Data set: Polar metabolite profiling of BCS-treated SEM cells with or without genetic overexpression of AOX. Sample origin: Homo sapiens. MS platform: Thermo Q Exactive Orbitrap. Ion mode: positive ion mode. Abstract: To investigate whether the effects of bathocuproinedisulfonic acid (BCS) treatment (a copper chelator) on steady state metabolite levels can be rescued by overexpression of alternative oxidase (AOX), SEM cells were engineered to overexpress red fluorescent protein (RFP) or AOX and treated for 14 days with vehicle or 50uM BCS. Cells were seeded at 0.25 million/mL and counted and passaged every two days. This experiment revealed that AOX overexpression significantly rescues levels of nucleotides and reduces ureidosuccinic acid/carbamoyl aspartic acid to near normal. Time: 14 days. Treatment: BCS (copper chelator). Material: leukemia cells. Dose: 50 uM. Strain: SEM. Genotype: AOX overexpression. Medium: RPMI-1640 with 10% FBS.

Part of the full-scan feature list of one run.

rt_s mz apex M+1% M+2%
381 203.102 7.2e5 - -
382 156.072 2.5e7 - -
382 150.058 8.1e6 6 5
382 188.070 4.9e6 13 -
382 205.097 4.2e6 12 -
382 133.031 3.1e6 - -
382 109.063 1.3e6 - -
385 138.048 8.5e6 - -
385 158.067 1.2e6 - -
387 155.068 1.1e6 - -
405 152.056 2.4e6 5 -
405 113.107 1.1e6 6 -
405 102.127 6.5e5 6 -
413 104.070 6.6e5 - -
416 158.154 1.1e6 10 -
420 129.102 2.1e6 7 -
420 156.072 1.1e6 - -
420 185.092 1.1e6 8 -
420 418.959 1.0e6 - -
420 247.092 7.8e5 - -
420 132.102 7.3e5 - -
420 139.119 6.2e5 - -
423 120.065 1.2e7 4 1
425 173.201 9.8e5 - -
425 165.050 6.5e5 4 -
428 88.112 1.3e6 5 -
428 219.097 6.2e5 8 -
429 388.985 1.8e6 14 8
431 124.100 7.6e6 - -
431 118.086 6.4e6 6 -
431 282.082 4.9e6 10 1
431 257.076 4.4e6 12 -
431 170.092 2.4e6 10 -
431 77.091 2.4e6 - -
431 72.081 9.7e5 - -
431 230.185 8.3e5 8 -
431 194.048 7.9e5 - -
431 191.102 6.4e5 - -
431 130.050 6.4e5 - -
431 256.092 6.1e5 11 17
432 275.087 1.4e6 9 -
432 303.081 7.7e5 14 -
434 75.075 1.2e6 - -
434 160.133 6.1e5 - -
435 70.065 3.6e6 - -
437 88.075 1.0e6 - -
437 156.101 7.0e5 11 -
440 171.149 1.1e6 11 -
440 121.081 1.1e6 - -
441 116.070 1.7e8 0 -
441 122.084 3.4e7 0 -
441 117.074 9.4e6 2 1
441 75.075 1.7e6 - -
441 74.096 1.2e6 - -
443 263.075 4.3e6 11 2
443 70.065 4.3e6 6 -
443 378.137 3.9e6 17 4
443 245.065 1.3e6 9 -
443 384.151 7.9e5 11 -
444 130.159 9.7e5 13 -
446 116.075 8.0e5 - -
449 130.067 7.1e5 - -
452 130.159 9.8e5 - -
453 192.108 2.9e7 - -
453 182.081 1.3e7 10 1
453 174.084 6.6e6 - -
453 145.099 5.8e6 - -
453 136.075 3.4e6 8 -
453 165.054 3.4e6 10 -
453 191.105 1.9e6 - -
453 130.067 1.9e6 - -
453 454.175 1.0e6 10 -
453 123.044 9.1e5 9 -
455 127.076 1.1e6 - -
456 256.092 1.7e6 11 -
456 156.074 1.1e6 - -
458 170.092 2.0e6 8 -
461 206.102 2.3e6 8 2
465 120.065 2.2e6 - -
472 162.112 9.2e6 8 -
476 146.117 2.2e6 6 -
479 175.107 1.1e6 - -
484 166.053 4.3e6 6 5
484 175.107 2.2e6 7 -
487 172.067 1.5e6 - -
487 198.089 9.4e5 - -
493 116.070 2.9e6 - -
494 74.096 2.6e6 5 -
496 247.057 9.4e6 8 2
496 269.039 2.9e6 7 3
496 204.086 2.1e6 8 -
496 438.098 9.8e5 17 -
497 192.050 4.5e7 7 1
497 174.039 1.2e7 7 1
497 323.011 7.3e6 7 9
497 210.060 3.8e6 6 -
497 337.030 3.1e6 16 10
497 713.060 2.7e6 10 82
497 711.063 2.4e6 7 -
497 120.065 2.3e6 - -
497 319.003 2.1e6 11 10
497 209.076 2.1e6 7 -
497 190.034 1.9e6 7 17
497 225.071 1.9e6 7 -
497 202.034 1.8e6 6 -
497 340.045 1.7e6 - -
497 208.045 1.6e6 6 -
497 203.066 1.5e6 8 63
497 717.054 1.3e6 8 47
497 709.066 1.3e6 7 -
497 232.081 1.2e6 10 -
497 338.340 1.1e6 25 -
497 344.992 1.1e6 - -
497 146.044 1.0e6 - -
497 446.051 1.0e6 - -
497 156.029 1.0e6 6 -
497 336.051 1.0e6 - -
497 319.018 9.8e5 16 -
497 444.054 9.2e5 - -
497 177.043 8.1e5 - -
497 342.042 7.8e5 - -
497 179.040 7.7e5 - -
497 239.138 7.5e5 17 -
497 448.048 6.6e5 - -
499 212.095 2.0e7 7 4
499 116.070 6.4e6 5 1
499 232.042 5.4e6 6 1
499 247.092 2.7e6 - -
499 338.049 2.0e6 - -
499 171.112 1.7e6 10 -
499 249.107 1.7e6 - -
499 122.084 1.2e6 - -
499 148.060 1.1e6 - -
499 191.066 1.0e6 9 -
499 257.076 9.2e5 9 -
499 231.097 9.1e5 - -
499 166.071 8.4e5 - -
499 173.055 7.7e5 - -
499 185.092 7.6e5 - -
499 250.091 6.1e5 10 -
500 104.070 1.9e6 4 -
500 214.032 1.7e6 7 -
500 230.026 1.6e6 5 -
503 410.071 7.2e5 14 -
517 203.066 9.7e5 7 -
518 120.065 8.9e6 4 1
518 102.055 1.5e6 5 -
518 74.060 9.0e5 - -
520 125.076 6.0e6 - -
520 107.065 8.5e5 - -
520 78.067 7.0e5 - -
524 156.076 1.3e7 7 -
524 164.084 1.3e6 - -
524 110.071 7.4e5 7 -
526 165.087 2.9e7 - -
526 118.079 2.9e6 - -
527 132.065 6.2e7 0 1
527 133.068 3.9e6 2 -
527 86.060 1.5e6 4 6
529 90.055 2.6e6 - -
529 355.066 8.8e5 16 -
530 132.076 1.9e7 5 1
532 189.196 1.4e6 10 -
532 280.091 6.3e5 32 -
533 441.160 3.2e7 21 3
533 249.107 7.6e5 - -
535 258.109 1.1e8 9 1
535 165.087 2.2e7 - -
535 104.107 9.2e6 6 -
535 156.076 8.5e6 - -
535 118.079 2.6e6 - -
535 129.066 9.4e5 - -
536 90.055 8.1e6 3 -
536 94.062 4.7e6 - -
536 232.042 2.8e6 8 -
536 143.056 1.8e6 - -
536 335.080 1.6e6 - -
536 230.026 8.2e5 - -
536 95.012 6.7e5 - -
536 231.097 6.4e5 - -
538 337.029 5.5e6 14 9
538 319.018 1.5e6 19 11
538 345.054 8.4e5 12 -
538 148.003 6.4e5 - -
539 192.050 6.3e6 7 -
539 210.060 1.5e6 6 -
539 486.070 8.0e5 - -
539 666.127 7.4e5 30 -
541 126.022 2.3e7 2 5
541 174.039 3.5e6 8 -
541 251.036 1.6e6 - -
541 373.035 8.8e5 19 -
542 177.039 4.1e7 6 1
542 199.021 5.7e6 6 -
542 129.018 5.7e6 5 -
542 95.012 3.6e6 5 -
542 368.080 2.6e6 15 4
542 113.023 8.4e5 - -
542 111.007 6.3e5 - -
544 141.018 9.4e6 6 -
544 194.065 3.9e6 8 -
544 323.093 9.0e5 - -
544 338.340 6.3e5 27 -
545 360.059 3.2e6 - -
545 110.027 2.8e6 - -
545 159.028 8.7e5 - -
547 84.044 3.5e6 - -
547 394.076 1.3e6 15 -
547 377.085 1.1e6 - -
547 367.003 7.6e5 19 -
547 133.060 6.3e5 - -
548 237.005 1.5e6 - -
548 72.080 6.3e5 - -
550 170.057 3.2e7 4 1
550 348.068 6.3e6 12 -
550 255.016 1.3e6 - -
551 361.055 1.3e7 13 -
551 378.081 4.6e6 14 4
553 74.096 1.1e6 - -
553 233.076 7.7e5 - -
554 130.050 2.2e8 0 1
554 147.076 2.0e8 0 1
554 131.053 1.2e7 2 -
554 148.079 1.1e7 2 -
554 84.044 1.1e7 4 -
554 171.076 4.4e6 9 -
554 101.071 3.2e6 4 -
554 148.073 1.6e6 7 -
556 332.560 9.2e5 39 -
556 375.038 7.7e5 - -
556 284.028 6.5e5 29 -
556 123.055 6.2e5 - -
557 664.112 7.5e6 23 6
557 130.055 1.4e6 - -
557 848.124 7.0e5 28 -
557 136.061 6.1e5 - -
559 87.055 4.8e6 6 -
559 367.003 1.5e6 - -
559 414.003 1.1e6 21 -
559 418.959 8.8e5 - -
559 247.092 7.1e5 - -
559 216.062 6.5e5 - -
560 74.023 1.1e6 - -
561 133.060 1.0e8 0 1
561 87.055 7.8e6 4 -
561 134.064 5.0e6 13 -
561 116.034 4.3e6 5 -
561 263.086 1.0e6 - -
561 88.039 9.1e5 - -
561 189.196 7.7e5 - -
561 134.057 7.5e5 - -
563 493.109 1.6e6 16 -
563 743.084 7.0e5 26 -
564 383.037 9.5e6 14 3
564 90.055 3.0e6 3 -
564 191.066 2.3e6 7 -
564 382.040 2.3e6 - -
564 399.010 1.3e6 17 -
564 276.997 1.2e6 - -
564 166.071 9.0e5 - -
564 347.070 6.9e5 - -
564 257.076 6.4e5 - -
566 333.085 3.8e7 12 1
566 336.088 7.2e6 10 -
566 224.076 1.8e6 9 -
566 190.071 1.1e6 - -
569 162.076 8.2e6 6 -
569 104.070 6.4e6 4 -
569 106.050 3.5e6 3 -
569 180.086 2.6e6 6 -
569 110.057 1.3e6 - -
569 87.044 1.2e6 - -
569 144.065 1.1e6 7 -
570 74.096 1.6e6 - -
570 86.060 1.1e6 5 -
572 118.086 2.6e6 - -
573 154.074 2.8e6 - -
575 76.039 6.2e5 - -
576 252.107 1.1e6 11 -
578 102.055 7.3e6 5 -
578 154.074 6.2e6 - -
578 131.053 4.2e6 2 -
578 171.076 2.0e6 - -
578 136.063 1.8e6 - -
578 355.066 1.5e6 12 -
579 148.060 1.6e8 6 1
579 130.049 7.6e7 0 1
579 84.044 9.6e6 5 -
579 216.062 1.6e6 - -
579 131.033 8.6e5 - -
584 156.042 1.3e6 - -
584 124.999 9.5e5 - -
584 130.159 6.7e5 12 -
585 399.142 6.1e6 16 4
585 118.086 2.1e6 - -
585 159.076 8.6e5 - -
587 339.106 3.8e6 9 -
587 176.103 9.3e5 8 -
587 184.007 7.0e5 - -
588 367.137 3.5e7 11 2
588 206.055 2.4e6 6 -
588 184.084 8.6e5 - -
588 389.119 7.3e5 - -
590 427.103 1.2e6 16 -
590 114.091 1.1e6 - -
591 184.073 3.4e8 5 1
591 262.050 8.6e6 4 4
591 124.999 1.8e6 - -
591 134.044 1.1e6 - -
591 185.070 1.1e6 - -
591 139.055 8.8e5 - -
591 98.983 6.8e5 - -
593 131.118 2.0e6 - -
593 74.096 1.6e6 - -
593 166.070 1.4e6 - -
596 130.049 4.6e6 - -
596 688.127 2.6e6 31 12
596 184.079 1.5e6 - -
596 189.196 1.3e6 - -
597 505.068 3.5e7 21 8
599 508.071 6.9e6 16 8
600 173.020 1.6e6 - -
600 527.050 1.1e6 19 8
603 166.070 2.6e7 - -
603 477.078 2.6e6 19 4
603 98.984 6.6e5 - -
605 130.050 4.1e6 4 -
605 250.091 1.1e6 12 -
605 147.076 7.9e5 - -
608 166.071 3.6e7 6 1
608 120.065 8.0e5 - -
608 459.068 7.1e5 19 -
609 489.113 6.9e5 18 -
611 428.034 2.8e6 11 3
611 210.060 1.5e6 8 -
611 320.059 1.2e6 13 -
611 192.050 1.0e6 8 -
611 233.026 7.2e5 - -
612 74.096 2.1e6 5 -
612 296.062 1.1e6 8 -
612 245.112 6.4e5 12 -
614 293.097 8.0e5 12 -
615 608.086 2.3e6 21 5
615 204.086 1.5e6 7 -
620 275.087 6.4e5 12 -
627 231.097 7.9e5 11 -
629 165.087 1.8e6 - -
640 165.087 2.1e6 - -
641 263.123 3.4e6 11 1
643 203.052 2.7e6 7 -
643 244.078 7.5e5 11 -
644 223.074 9.5e5 - -
647 148.060 3.9e6 - -
647 231.097 7.5e5 - -
661 231.010 1.7e6 7 -
661 210.060 1.0e6 6 -
661 226.055 6.3e5 7 -
666 212.095 5.2e6 7 4
667 584.085 7.1e5 16 5
669 508.001 9.7e6 11 3
669 529.969 2.4e6 27 18
669 405.007 1.3e6 9 3
669 570.995 1.2e6 28 16
673 136.061 1.2e6 6 -
673 291.129 9.0e5 11 -
687 305.096 2.4e6 12 2
687 350.154 7.4e5 14 -
688 327.078 1.7e6 12 2
698 242.641 6.4e5 22 -
704 180.086 7.7e5 7 -
704 162.076 6.2e5 - -
728 484.974 1.4e6 11 3
728 502.001 9.8e5 11 3
747 483.990 7.6e5 10 3
756 133.097 1.4e6 6 -
756 171.149 8.4e5 - -
756 116.070 7.6e5 6 -
823 137.103 2.1e6 - -
823 130.086 7.9e5 6 -
823 147.112 6.9e5 6 -
824 155.127 4.1e6 - -
826 171.149 7.8e5 - -
827 322.075 5.6e6 12 2
827 344.057 3.6e6 12 2
836 175.118 2.9e6 - -
852 175.118 2.9e7 7 -
853 185.127 1.8e7 - -
853 118.086 1.9e6 - -
855 184.123 8.3e5 - -
871 171.149 8.1e5 - -
928 118.086 1.6e6 - -
931 171.149 8.1e5 - -
940 173.201 7.7e5 - -
951 171.149 8.2e5 - -
961 171.149 8.2e5 - -
970 171.149 7.6e5 - -
976 118.086 1.6e6 - -
1045 165.087 9.2e5 5 -
1068 146.165 1.4e6 - -
1073 128.948 1.0e6 - -
